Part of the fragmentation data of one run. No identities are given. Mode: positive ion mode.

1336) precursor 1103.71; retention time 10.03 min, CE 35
1085.65	5
1084.62	16
1083.61	26
1045.68	8
1044.62	21
1043.40	43
893.49	8
892.39	16
891.49	4
875.50	5
835.49	6
834.60	4
833.75	4
745.50	4
667.41	11
666.40	42
665.32	100
649.34	4
648.42	8
647.38	20
637.38	4
632.51	9
608.55	5
607.43	12
487.40	6
486.38	13
485.43	12
339.38	8

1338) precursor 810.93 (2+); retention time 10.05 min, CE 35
1223.62	5
1222.54	13
1221.60	18
1166.61	7
1165.64	18
1164.61	41
1066.61	13
1065.54	16
995.48	5
994.51	8
795.08	4
793.93	5
793.15	10
788.60	13
787.94	16
737.61	35
736.97	83
736.37	100
728.15	6
727.46	7
723.53	6
722.61	27
681.55	9
680.54	69
679.86	54
671.17	4
666.16	32
538.36	5

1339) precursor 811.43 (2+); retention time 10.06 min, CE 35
1222.70	7
1221.59	8
1166.60	5
1165.62	9
1164.61	16
1066.57	4
1065.45	8
994.56	4
794.21	4
793.09	5
788.67	9
787.92	11
737.57	18
736.65	100
727.75	6
722.63	12
681.45	5
680.59	29
679.86	31
667.09	4
666.13	16
308.16	4

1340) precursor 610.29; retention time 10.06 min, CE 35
592.39	5
578.42	8
577.37	24
450.38	3
449.30	24
448.30	100
436.16	12
434.30	4
399.38	4
398.32	28
397.28	96
395.35	4
368.31	7
366.33	5
365.24	14
236.23	4
195.21	15
174.19	3

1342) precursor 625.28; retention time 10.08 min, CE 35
608.38	37
607.34	100
594.45	5
593.31	16
561.52	4
450.35	5
448.34	5
414.33	16
413.25	51
411.35	5
396.44	7
395.29	19
382.35	4
381.23	5
322.50	4
195.08	4

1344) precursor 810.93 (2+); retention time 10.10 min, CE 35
1222.67	9
1221.67	12
1167.52	3
1166.67	6
1165.56	19
1164.55	32
1136.61	3
1066.62	7
1065.56	12
994.51	5
793.75	13
792.81	4
789.11	6
788.15	30
738.13	11
737.14	93
736.33	97
728.46	4
727.74	12
723.69	6
722.75	28
681.12	20
680.15	100
671.14	3
666.71	14
665.93	17
538.38	4
308.24	4

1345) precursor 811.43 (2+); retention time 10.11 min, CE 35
1223.65	3
1222.64	6
1221.58	7
1166.64	4
1165.65	9
1164.64	18
1066.45	5
1065.52	9
994.50	4
794.18	5
793.28	9
788.21	12
738.14	7
737.45	21
736.61	100
727.75	6
723.50	4
722.60	12
681.16	12
680.08	54
666.30	13

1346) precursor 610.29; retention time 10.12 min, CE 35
592.36	4
579.35	3
578.30	8
577.34	23
449.35	21
448.26	100
437.28	4
436.27	15
398.35	24
397.31	87
396.52	13
395.23	4
368.31	13
366.26	6
365.25	11
236.16	7
195.09	18

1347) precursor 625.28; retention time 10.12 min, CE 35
609.43	6
608.33	31
607.31	100
594.42	6
593.38	12
414.40	13
413.34	43
411.27	4
396.43	6
395.37	17
381.23	9

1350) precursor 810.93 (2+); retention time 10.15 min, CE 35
1222.70	7
1221.61	9
1166.62	5
1165.58	12
1164.64	20
1066.61	6
1065.59	11
794.26	4
793.51	5
788.09	15
737.65	19
736.62	100
727.75	5
723.56	5
722.66	15
681.58	5
680.55	33
679.87	43
666.61	9
665.86	12

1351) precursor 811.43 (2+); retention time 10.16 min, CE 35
1223.58	4
1222.61	9
1221.55	15
1166.78	4
1165.68	17
1164.67	31
1066.49	9
1065.60	11
995.46	4
994.44	7
793.62	11
789.00	6
788.10	33
738.08	11
737.13	98
736.45	96
727.77	7
723.44	6
722.63	24
681.56	12
680.87	15
680.09	100
671.54	4
667.07	6
666.19	23
538.32	5
456.27	4
308.32	4

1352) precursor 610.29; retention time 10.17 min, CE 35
592.38	3
578.38	7
577.30	23
450.30	4
449.23	26
448.21	100
436.14	16
413.23	3
398.34	22
397.27	90
396.56	13
368.21	10
366.21	5
365.17	16
236.14	9
195.12	17

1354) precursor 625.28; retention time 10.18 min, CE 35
608.29	29
607.29	100
594.24	3
593.25	17
448.31	4
414.39	9
413.30	44
412.27	3
411.23	6
396.20	5
395.34	22
381.12	7
195.14	3

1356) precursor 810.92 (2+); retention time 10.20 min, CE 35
1223.58	3
1222.58	5
1221.57	12
1166.70	5
1165.51	8
1164.48	16
1066.67	4
1065.51	7
994.41	3
793.63	11
792.89	4
788.67	8
787.91	9
737.55	20
736.62	100
727.68	6
723.32	10
722.48	6
681.09	11
680.11	64
667.16	4
666.09	19
308.25	4

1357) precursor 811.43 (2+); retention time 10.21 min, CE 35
1222.70	6
1221.62	9
1166.60	6
1165.61	13
1164.60	18
1066.54	7
1065.49	8
995.49	4
994.60	6
794.15	5
793.13	8
789.04	8
788.14	21
780.23	3
737.69	22
736.65	100
727.65	6
722.71	19
680.99	15
680.12	67
666.14	18

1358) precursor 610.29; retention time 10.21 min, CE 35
591.26	3
578.28	9
577.29	26
450.30	5
449.37	22
448.27	100
437.28	5
436.23	14
434.34	4
398.32	26
397.31	99
396.54	6
395.44	3
368.20	14
366.33	5
365.23	12
236.18	10
195.06	12

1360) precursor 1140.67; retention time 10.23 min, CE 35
1123.72	5
1122.75	25
1121.66	43
1084.91	8
1084.29	3
1083.66	14
1082.67	58
1081.67	100
1010.62	6

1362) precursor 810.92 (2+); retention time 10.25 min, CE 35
1222.58	4
1221.63	9
1166.66	4
1165.58	10
1164.55	16
1066.50	4
1065.61	8
994.53	4
793.69	5
792.96	6
788.12	14
737.56	16
736.62	100
728.64	3
727.69	6
723.54	4
722.59	15
681.49	3
680.62	30
679.85	29
666.56	9
665.86	7

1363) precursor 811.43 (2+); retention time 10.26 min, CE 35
1222.62	4
1221.63	7
1165.58	11
1164.66	16
1066.53	5
1065.56	8
793.31	7
788.13	17
737.61	20
736.63	100
727.99	5
722.72	15
680.61	37
679.88	34
666.60	9
665.90	6

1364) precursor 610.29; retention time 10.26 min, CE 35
592.33	3
578.34	7
577.29	24
450.36	4
449.31	23
448.25	100
436.23	16
399.41	4
398.33	23
397.22	98
395.34	4
369.46	4
368.28	11
366.22	6
365.22	14
236.18	8
195.08	14
174.15	3

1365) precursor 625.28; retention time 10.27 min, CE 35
608.46	37
607.36	100
594.27	5
593.26	13
450.49	5
448.30	5
414.38	10
413.38	49
411.37	4
395.24	17
382.22	3
381.19	10
195.12	3

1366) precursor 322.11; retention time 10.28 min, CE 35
304.15	6
233.22	3
194.04	7
193.10	100
176.13	11
158.00	5

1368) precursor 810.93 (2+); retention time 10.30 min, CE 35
1222.63	7
1221.65	7
1166.60	3
1165.56	12
1164.59	19
1066.54	5
1065.50	8
994.54	5
793.64	8
788.13	18
737.54	16
736.63	100
728.61	4
727.71	8
723.66	6
722.65	17
681.60	4
680.61	28
679.86	39
666.63	9
665.80	8
538.31	3
308.24	3

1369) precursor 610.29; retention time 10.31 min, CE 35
593.29	3
592.35	3
578.40	8
577.33	21
450.29	4
449.23	26
448.26	100
437.18	4
436.13	14
398.25	26
397.27	98
396.64	11
395.42	3
368.23	11
366.26	5
365.43	10
364.82	4
236.30	7
195.12	16

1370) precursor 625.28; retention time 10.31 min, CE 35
608.35	39
607.36	100
594.40	6
593.23	12
450.33	3
414.22	10
413.24	52
411.31	5
396.45	8
395.44	14
381.33	7
363.29	5
195.18	5

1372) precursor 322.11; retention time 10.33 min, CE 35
304.21	6
233.14	5
194.09	7
193.09	100
176.05	10
158.14	6

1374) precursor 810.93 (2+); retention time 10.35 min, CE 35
1223.79	4
1222.69	10
1221.65	14
1166.72	7
1165.62	20
1164.57	31
1066.51	7
1065.52	13
995.69	4
994.51	6
793.64	8
793.00	7
789.20	6
788.15	25
738.07	7
737.06	100
736.41	85
728.51	4
727.63	8
723.13	15
722.40	22
681.05	21
680.12	95
679.34	5
667.04	8
666.09	31
538.35	4
308.19	4

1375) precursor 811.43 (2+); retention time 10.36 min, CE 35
1358.78	4
1223.72	4
1222.74	9
1221.58	12
1166.72	10
1165.64	20
1164.55	34
1066.56	7
1065.62	13
995.44	4
994.45	7
794.27	4
793.32	23
788.65	16
787.90	24
738.02	10
737.07	100
736.38	100
728.60	5
727.62	9
723.14	18
722.47	14
681.14	20
680.13	100
667.01	7
666.12	26
538.34	5
308.35	4

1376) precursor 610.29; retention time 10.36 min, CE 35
592.45	5
591.45	3
578.32	7
577.32	20
450.30	5
449.33	20
448.28	93
436.23	11
399.37	5
398.32	24
397.24	100
395.22	4
368.33	11
366.15	5
365.23	15
236.27	7
195.14	16
192.23	3

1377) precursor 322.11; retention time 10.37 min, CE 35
304.15	6
233.05	4
194.11	7
193.07	100
176.07	12
158.07	6

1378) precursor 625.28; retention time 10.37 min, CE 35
609.55	3
608.40	31
607.28	100
593.27	13
414.29	9
413.21	46
411.37	7
396.42	4
395.32	18
381.33	7

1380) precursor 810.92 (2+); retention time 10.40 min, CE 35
1222.61	10
1221.68	18
1166.75	9
1165.62	23
1164.56	40
1066.55	12
1065.55	17
995.27	4
994.32	7
794.07	8
793.12	16
789.25	7
788.11	33
737.96	6
737.10	95
736.36	89
728.56	4
727.75	8
723.14	17
722.40	17
681.05	22
680.10	100
671.28	3
667.14	7
666.14	29
538.32	4
456.35	4
308.28	7

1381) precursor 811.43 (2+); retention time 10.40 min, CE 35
1222.64	5
1221.63	8
1166.65	4
1165.62	13
1164.62	23
1066.56	6
1065.60	8
994.48	4
793.23	7
789.14	6
788.27	17
737.57	19
736.65	100
727.62	6
723.72	6
722.70	18
681.02	10
680.13	57
667.18	5
666.11	18

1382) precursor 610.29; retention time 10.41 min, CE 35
592.51	3
578.33	9
577.28	20
450.39	3
449.29	23
448.29	99
436.12	16
434.30	3
404.29	3
398.32	22
397.26	100
395.28	3
368.29	11
366.30	4
365.27	12
236.30	7
195.24	14

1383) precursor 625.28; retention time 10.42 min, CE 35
608.39	38
607.35	100
594.33	5
593.23	15
436.22	3
414.30	16
413.30	56
412.32	3
411.45	7
396.38	6
395.19	14
382.40	3
381.26	10
195.07	4

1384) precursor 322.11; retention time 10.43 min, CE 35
304.20	5
233.06	6
194.20	7
193.11	100
176.01	13
175.05	3
158.11	6

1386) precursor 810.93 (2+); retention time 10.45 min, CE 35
1222.66	8
1221.63	13
1166.82	4
1165.69	18
1164.54	21
1066.45	8
1065.43	17
995.45	5
994.41	4
795.03	4
793.96	4
793.09	11
789.23	10
787.99	26
738.07	11
737.12	100
736.34	96
728.50	4
727.73	10
723.19	12
722.41	17
681.56	4
680.60	68
679.86	49
666.02	26
556.37	4
538.32	4
308.24	4

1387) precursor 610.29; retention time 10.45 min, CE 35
592.35	3
578.33	10
577.30	25
450.25	3
449.29	27
448.25	100
436.21	15
434.23	3
399.28	4
398.29	25
397.29	98
396.55	9
395.40	3
368.22	8
366.23	5
365.25	12
336.21	3
236.17	9
195.23	16

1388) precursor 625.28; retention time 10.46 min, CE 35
608.40	33
607.31	100
594.21	4
593.23	14
414.30	10
413.27	47
411.29	3
396.35	5
395.29	15
381.38	7
195.20	5

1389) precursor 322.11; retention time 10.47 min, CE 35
304.25	6
233.17	6
194.06	6
193.13	100
176.07	12
158.14	7

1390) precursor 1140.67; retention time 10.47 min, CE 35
1123.73	8
1122.66	26
1121.72	34
1084.79	8
1083.70	16
1082.72	62
1081.64	100
1054.88	3
1010.65	4
964.62	3

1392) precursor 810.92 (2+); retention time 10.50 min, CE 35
1223.65	5
1222.63	9
1221.62	16
1166.68	9
1165.56	17
1164.59	32
1067.61	3
1066.56	8
1065.58	12
995.38	5
994.27	7
794.10	4
793.30	11
789.14	12
788.17	34
737.95	11
737.07	93
736.35	100
727.74	8
723.44	3
722.63	28
681.04	27
680.14	94
679.50	6
671.40	5
667.11	4
666.13	28
308.20	5

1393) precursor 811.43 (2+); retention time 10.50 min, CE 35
1358.77	4
1222.69	8
1221.66	12
1166.67	4
1165.57	20
1164.55	31
1067.65	3
1066.55	7
1065.57	12
994.65	7
794.97	4
793.78	9
793.04	8
789.11	11
788.13	30
738.04	12
737.13	72
736.44	100
727.77	8
723.51	9
722.66	20
681.74	7
680.59	59
679.88	53
666.60	14
665.89	15
308.31	6

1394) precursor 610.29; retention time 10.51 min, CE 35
593.36	4
578.33	13
577.26	28
450.36	3
449.29	26
448.31	100
437.18	4
436.18	16
399.44	3
398.34	33
397.30	99
396.42	7
369.40	4
368.33	8
366.31	6
365.23	16
236.17	8
224.12	3
195.16	18
174.14	3

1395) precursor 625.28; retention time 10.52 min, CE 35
609.36	3
608.33	27
607.31	100
593.31	15
448.37	3
414.23	10
413.21	48
411.31	5
395.33	19
381.34	6

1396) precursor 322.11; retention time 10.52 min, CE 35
304.21	6
233.18	4
194.17	7
193.07	100
176.10	11
175.20	3
158.16	5

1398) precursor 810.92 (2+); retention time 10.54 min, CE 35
1223.59	4
1222.58	13
1221.61	12
1166.64	6
1165.52	20
1164.57	26
1066.64	6
1065.56	11
995.68	5
994.41	9
794.10	6
793.30	10
789.16	8
788.18	22
737.97	6
737.16	80
736.40	97
727.71	4
723.54	3
722.70	27
681.65	5
680.97	12
680.14	100
667.06	5
666.12	27
456.22	3
308.25	3

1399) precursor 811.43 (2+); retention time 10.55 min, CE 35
1222.61	5
1221.56	6
1165.62	15
1164.48	21
1066.49	4
1065.53	8
994.56	6
793.15	8
788.11	19
737.61	19
736.63	100
723.26	12
722.45	15
680.58	28
679.89	33
666.66	7
665.96	10

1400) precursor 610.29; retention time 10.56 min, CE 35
592.52	5
578.34	7
577.29	22
450.26	4
449.32	28
448.28	95
437.21	3
436.24	13
399.31	4
398.27	25
397.30	100
396.25	6
395.30	3
368.18	14
366.37	5
365.27	14
236.22	7
195.19	16

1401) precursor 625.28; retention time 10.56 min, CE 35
609.35	6
608.46	53
607.33	100
594.32	4
593.33	23
450.34	6
448.22	4
414.25	14
413.34	69
411.39	7
396.33	5
395.32	24
381.43	10
195.16	6

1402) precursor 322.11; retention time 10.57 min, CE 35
304.19	6
233.14	5
194.10	7
193.13	100
176.18	10
175.18	3
158.10	6

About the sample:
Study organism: Glycine max
MS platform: LTQ-FT (Thermo Fisher Scientific)
This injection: tissue: green seed; organism: Glycine max; cultivar: Tanbakuro
Study: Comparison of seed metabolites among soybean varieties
